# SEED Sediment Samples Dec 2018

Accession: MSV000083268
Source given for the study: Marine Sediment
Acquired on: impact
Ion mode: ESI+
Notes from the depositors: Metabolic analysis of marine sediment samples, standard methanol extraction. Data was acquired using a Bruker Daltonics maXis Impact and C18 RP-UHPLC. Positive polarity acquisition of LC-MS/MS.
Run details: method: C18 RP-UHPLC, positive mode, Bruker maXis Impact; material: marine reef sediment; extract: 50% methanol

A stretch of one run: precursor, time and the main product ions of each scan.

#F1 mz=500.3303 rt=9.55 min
    90.9768  466
    158.9637  1000
    184.8894  289
    185.8903  50
    226.9510  606
    252.8742  168
    320.8632  63
    497.2123  49
    497.3847  57
    500.3326  451

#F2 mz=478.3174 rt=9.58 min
    90.9760  276
    158.9625  368
    184.8860  187
    216.9219  217
    226.9518  239
    478.3173  1000

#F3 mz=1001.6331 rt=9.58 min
    158.9641  43
    200.9499  19
    226.9513  61
    320.8636  14
    336.9229  12
    394.8871  11
    430.9184  14
    456.8327  11
    462.8708  12
    660.7864  13
    699.4625  22
    700.4770  14
    889.6188  51
    890.6230  32
    933.6434  1000
    934.6467  538
    935.6526  140
    936.6799  23
    966.6303  16
    967.1218  21
    997.7126  677
    998.7151  840
    999.1454  14
    999.7178  339
    1001.6423  107

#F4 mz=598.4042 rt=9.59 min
    80.9476  30
    90.9779  44
    158.9648  96
    190.9219  71
    200.9507  559
    216.9194  38
    226.9507  90
    326.8919  41
    336.9291  25
    453.3290  56
    541.3647  47
    542.3633  46
    577.3586  27
    585.3970  54
    595.3869  40
    596.3878  29
    596.5934  34
    598.4019  1000

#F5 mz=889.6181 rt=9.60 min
    227.1995  6
    889.6187  1000

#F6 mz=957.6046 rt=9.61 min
    889.6184  1000
    890.6215  506
    891.6227  147
    892.6277  28
    953.6866  157
    954.6875  198
    955.6890  63
    957.6143  33

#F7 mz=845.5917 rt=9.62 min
    845.5926  1000
    845.9820  10
    846.0812  6

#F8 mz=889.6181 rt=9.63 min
    227.1992  6
    889.6174  1000

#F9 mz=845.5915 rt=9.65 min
    845.5920  1000
    845.9811  10

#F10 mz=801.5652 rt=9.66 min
    801.5649  1000

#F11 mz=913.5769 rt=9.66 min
    90.9765  16
    158.9627  39
    200.9528  39
    216.9174  14
    226.9499  85
    307.2615  12
    309.2752  12
    310.9224  15
    336.9261  49
    368.8864  14
    378.9143  21
    430.9112  12
    436.8758  22
    446.8032  11
    446.8987  14
    472.9069  14
    504.8494  15
    788.0230  12
    801.5685  35
    845.5908  1000
    846.5952  503
    847.5977  142
    848.5978  39
    875.5596  12
    877.5756  16
    878.5729  14
    879.0584  16
    909.6563  260
    910.6630  282
    911.0921  22
    911.5922  29
    911.6655  102

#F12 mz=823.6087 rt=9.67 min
    90.9746  14
    158.9666  20
    200.9521  35
    216.9233  33
    218.9200  22
    226.9500  119
    227.1994  520
    228.2034  69
    310.9281  15
    352.8986  30
    420.8852  18
    523.3599  101
    524.3644  43
    787.5120  79
    788.0123  106
    788.5187  43
    819.5380  48
    820.5436  99
    821.6052  1000
    821.8427  11
    823.6161  185

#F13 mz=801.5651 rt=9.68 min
    801.5661  1000
    801.9447  17
    802.0417  12

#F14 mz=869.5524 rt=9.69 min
    200.9515  18
    226.9513  27
    801.4615  12
    801.5652  1000
    802.5677  506
    803.5703  119
    804.5726  34
    865.6257  19
    866.6321  27
    869.5612  39

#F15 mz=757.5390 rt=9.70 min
    757.5394  1000

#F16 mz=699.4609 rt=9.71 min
    90.9771  37
    158.9630  170
    200.9505  98
    226.9494  738
    232.9113  33
    294.9351  66
    362.9231  104
    430.9126  32
    674.7554  85
    675.4257  32
    697.9429  32
    699.4588  1000

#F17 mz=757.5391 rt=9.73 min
    757.5397  1000
    757.9077  14
    758.0026  8

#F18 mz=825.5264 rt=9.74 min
    158.9628  25
    200.9530  15
    216.9245  20
    226.9508  63
    352.9035  18
    420.8874  12
    488.8864  11
    757.5400  1000
    758.5421  460
    759.5471  106
    760.5461  24
    821.6076  27
    822.5405  11
    822.6058  30
    823.6082  15
    825.5355  79

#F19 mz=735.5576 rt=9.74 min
    158.9617  16
    190.9225  11
    200.9510  56
    216.9186  21
    226.9496  126
    227.1993  1000
    227.9529  10
    228.2028  172
    294.9399  15
    326.8980  14
    362.9230  19
    394.8792  11
    690.4428  11
    699.4630  59
    699.9605  29
    700.4536  15
    732.4785  16
    733.4568  12
    733.5543  20
    733.7888  38

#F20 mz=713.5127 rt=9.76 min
    713.5132  1000

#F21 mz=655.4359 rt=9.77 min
    158.9614  75
    184.8908  75
    190.9231  70
    200.9512  174
    216.9218  188
    218.9187  59
    226.9509  177
    244.8412  39
    312.8330  55
    320.8617  82
    352.8968  39
    587.5457  125
    588.5396  58
    635.3932  42
    653.4233  61
    653.9308  47
    655.4364  1000

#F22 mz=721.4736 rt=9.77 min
    90.9751  37
    158.9637  128
    174.9521  106
    200.9510  118
    216.9248  71
    226.9500  244
    242.9422  56
    252.8772  65
    294.9362  26
    310.8341  32
    310.9243  66
    312.8304  39
    320.8599  69
    378.9110  58
    388.8442  26
    446.8062  40
    587.5450  124
    588.5535  37
    674.7529  27
    685.4291  27
    704.9565  34
    717.5237  160
    717.9610  29
    718.4441  36
    718.5271  367
    718.7760  44
    718.9538  31
    719.1162  68
    719.4379  59
    719.5346  44
    721.4739  1000

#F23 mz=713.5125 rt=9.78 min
    713.5123  1000

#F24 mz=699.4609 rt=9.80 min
    90.9768  130
    158.9627  166
    190.9244  35
    200.9502  117
    216.9232  44
    226.9495  753
    227.9571  29
    294.8637  46
    294.9355  41
    326.8929  31
    336.9253  36
    362.8492  31
    362.9218  155
    410.8765  26
    430.9089  26
    675.0823  36
    699.4609  1000

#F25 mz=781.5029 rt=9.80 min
    90.9757  162
    158.9624  324
    200.9528  607
    216.9209  275
    226.9501  830
    302.8929  83
    310.9268  379
    320.8623  91
    336.9283  91
    370.8826  97
    378.9103  163
    420.8789  167
    699.4438  138
    713.5151  752
    714.5131  215
    715.5289  176
    744.5044  84
    758.1306  96
    759.7994  107
    777.8113  124
    778.1394  108
    778.4824  143
    778.8213  141
    779.1478  127
    779.5024  219
    779.9901  105
    781.5144  1000

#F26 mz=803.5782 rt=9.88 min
    158.9620  253
    200.9507  412
    216.9233  102
    226.9495  613
    227.9509  40
    294.9454  64
    326.8945  73
    336.9209  146
    362.9264  103
    378.9062  43
    394.8837  90
    396.8865  47
    404.9135  49
    430.9172  40
    462.8754  62
    530.7892  39
    766.4968  40
    781.4767  63
    781.8087  41
    800.4803  45
    800.5239  70
    800.8520  61
    801.1573  56
    801.5594  700
    803.5771  1000

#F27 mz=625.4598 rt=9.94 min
    80.9482  21
    90.9750  11
    128.9515  11
    158.9622  46
    200.9506  17
    216.9202  72
    218.9186  28
    226.9490  111
    227.9248  13
    269.9362  13
    289.9395  15
    331.9567  15
    352.9470  16
    353.9451  15
    393.9645  27
    413.9713  11
    455.9832  30
    475.9913  17
    477.9864  31
    478.9748  11
    540.0012  129
    541.0053  17
    558.0114  32
    622.0229  1000
    622.4127  17
    623.0272  263
    625.4593  109

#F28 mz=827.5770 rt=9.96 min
    90.9752  89
    158.9634  127
    200.9512  118
    216.9216  348
    218.9190  86
    226.9499  926
    227.9553  47
    294.9396  83
    336.9240  32
    352.8936  245
    354.8929  43
    362.9226  207
    368.8876  30
    420.8123  31
    420.8814  248
    422.8837  37
    430.9031  49
    488.7719  33
    488.8710  46
    498.8850  34
    556.8629  48
    744.4960  49
    787.4877  48
    802.4811  47
    803.5247  60
    803.8531  91
    804.1853  43
    804.5237  70
    807.4882  50
    824.5376  82
    825.5260  90
    827.5804  1000

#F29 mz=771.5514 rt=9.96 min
    90.9768  73
    158.9617  236
    200.9509  170
    216.9235  60
    226.9508  1000
    227.9502  33
    228.9575  22
    294.8592  31
    294.9377  69
    310.9250  34
    336.9260  52
    362.8458  41
    362.9215  172
    368.8856  43
    378.8259  32
    378.9123  29
    394.8820  25
    430.9105  41
    748.1274  42
    748.4523  37
    748.7955  26
    749.1370  26
    749.4637  62
    749.7968  27
    769.4839  23
    771.5518  163

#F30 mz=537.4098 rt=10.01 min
    90.9762  28
    158.9636  44
    200.9500  390
    216.9206  52
    256.2606  118
    257.2661  19
    282.2743  38
    283.2606  53
    284.2939  83
    299.3024  14
    311.2899  91
    535.3011  15
    537.4064  1000

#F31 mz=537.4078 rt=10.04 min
    64.9782  114
    80.9483  61
    90.9780  55
    128.9536  43
    158.9628  52
    200.9501  1000
    216.9187  60
    226.8736  43
    226.9502  49
    256.2626  338
    282.2759  184
    283.2621  136
    284.2920  223
    311.2922  227
    312.2971  80
    537.4099  167

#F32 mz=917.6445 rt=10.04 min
    90.9753  56
    158.9620  90
    200.9493  64
    216.9184  52
    218.9164  72
    226.9494  262
    242.9370  22
    310.9289  55
    320.8654  24
    336.9189  55
    344.8659  21
    352.8969  50
    354.8880  22
    370.8861  24
    378.9060  63
    410.8474  27
    412.8470  20
    420.8787  36
    430.9110  21
    446.8994  26
    514.8855  38
    530.8538  19
    582.8661  27
    891.5650  25
    913.5839  28
    914.0873  82
    914.5929  166
    915.0918  219
    915.5978  150
    916.0923  84
    917.6429  1000

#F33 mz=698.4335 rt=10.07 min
    90.9770  46
    158.9613  236
    174.9471  30
    184.8908  31
    200.9500  156
    201.9525  29
    206.8951  33
    216.9249  46
    218.9151  133
    226.9498  1000
    227.9556  42
    232.9074  40
    294.9350  99
    362.9263  80
    430.9099  47
    559.3426  49
    675.0866  41
    676.0836  35
    695.4917  64
    696.4346  71
    696.4825  61
    698.4432  319

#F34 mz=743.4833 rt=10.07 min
    90.9773  38
    107.9702  29
    128.9529  34
    158.9608  102
    200.9501  1000
    216.9209  242
    218.9138  54
    226.9491  257
    268.9402  44
    336.9225  533
    337.9212  46
    342.8697  47
    402.8219  29
    404.9136  167
    472.8216  33
    472.9080  49
    698.1056  33
    718.7744  128
    719.1104  71
    719.4492  61
    729.7196  30
    740.4690  46
    740.5384  41
    740.7950  58
    741.4807  91
    741.5277  104
    743.4775  338

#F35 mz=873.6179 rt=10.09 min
    90.9766  137
    158.9626  236
    200.9494  298
    216.9202  117
    226.9486  748
    294.9337  160
    310.9214  43
    326.8940  69
    336.9269  125
    342.8677  46
    362.9240  120
    394.8835  154
    404.9079  150
    410.8509  41
    420.8826  60
    430.9145  110
    462.8635  63
    470.8008  38
    472.8927  48
    530.8586  63
    598.8381  38
    614.8206  39
    809.5156  40
    847.5438  62
    847.8637  40
    851.5119  41
    856.1764  56
    869.5654  39
    870.0149  36
    870.0620  88
    870.1920  56
    870.5653  330
    871.0734  322
    871.5642  229
    872.0703  110
    873.6171  1000

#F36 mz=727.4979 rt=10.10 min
    90.9742  74
    158.9617  175
    200.9501  106
    216.9178  127
    218.9140  90
    226.9496  447
    252.8736  108
    294.9378  38
    320.8597  74
    352.8316  43
    352.8968  43
    388.8452  71
    685.4203  174
    686.4316  59
    704.1046  79
    704.4373  70
    704.7776  42
    705.1054  65
    705.4332  29
    723.9749  36
    724.4909  38
    727.4984  1000

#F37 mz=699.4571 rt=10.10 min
    90.9755  155
    158.9626  349
    184.8857  37
    200.9492  107
    201.9527  32
    218.9153  55
    226.9483  1000
    294.9357  73
    310.9309  29
    326.8949  35
    362.9221  211
    430.9071  34
    610.6832  30
    611.0181  32
    654.4097  35
    654.7399  28
    675.0847  33
    675.4160  64
    675.7513  134
    696.4328  34
    696.4976  126
    697.4521  54
    697.5056  57
    697.6909  30
    697.7920  43
    699.4557  341

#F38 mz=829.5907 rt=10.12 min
    90.9765  17
    158.9626  85
    200.9492  23
    216.9202  107
    218.9159  51
    226.9485  244
    284.9059  15
    294.9336  24
    326.8974  12
    352.8910  61
    354.8889  32
    362.9251  29
    404.9178  10
    420.8817  73
    422.8766  20
    430.9082  16
    488.8641  24
    504.8616  10
    743.4721  8
    806.8228  12
    807.1603  11
    807.4764  8
    826.1804  12
    826.5401  24
    827.0392  11
    827.5402  30
    828.0508  13
    829.5903  1000

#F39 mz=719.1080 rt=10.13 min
    90.9751  102
    158.9610  325
    174.9509  290
    200.9495  342
    216.9178  193
    218.9127  72
    226.9478  840
    242.9366  175
    252.8736  263
    310.9238  236
    320.8611  180
    378.9119  247
    404.9131  70
    446.8874  78
    625.3657  163
    625.6955  248
    626.0491  88
    716.9528  91
    717.4603  147
    719.1074  1000

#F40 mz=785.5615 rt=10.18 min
    158.9621  323
    174.9492  180
    200.9509  251
    216.9190  419
    218.9174  81
    226.9475  646
    242.9364  78
    243.9364  81
    252.8704  49
    274.8768  66
    310.9238  395
    320.8541  64
    336.9227  110
    352.8954  54
    362.9187  87
    378.9083  449
    379.9145  52
    388.8496  59
    420.8819  52
    446.8930  120
    514.8810  129
    759.4750  49
    762.7946  99
    763.1285  99
    763.4689  49
    763.8035  85
    782.1569  98
    782.5121  125
    782.9626  54
    783.0062  120
    783.1786  140
    783.4976  295
    784.0012  298
    785.5623  1000
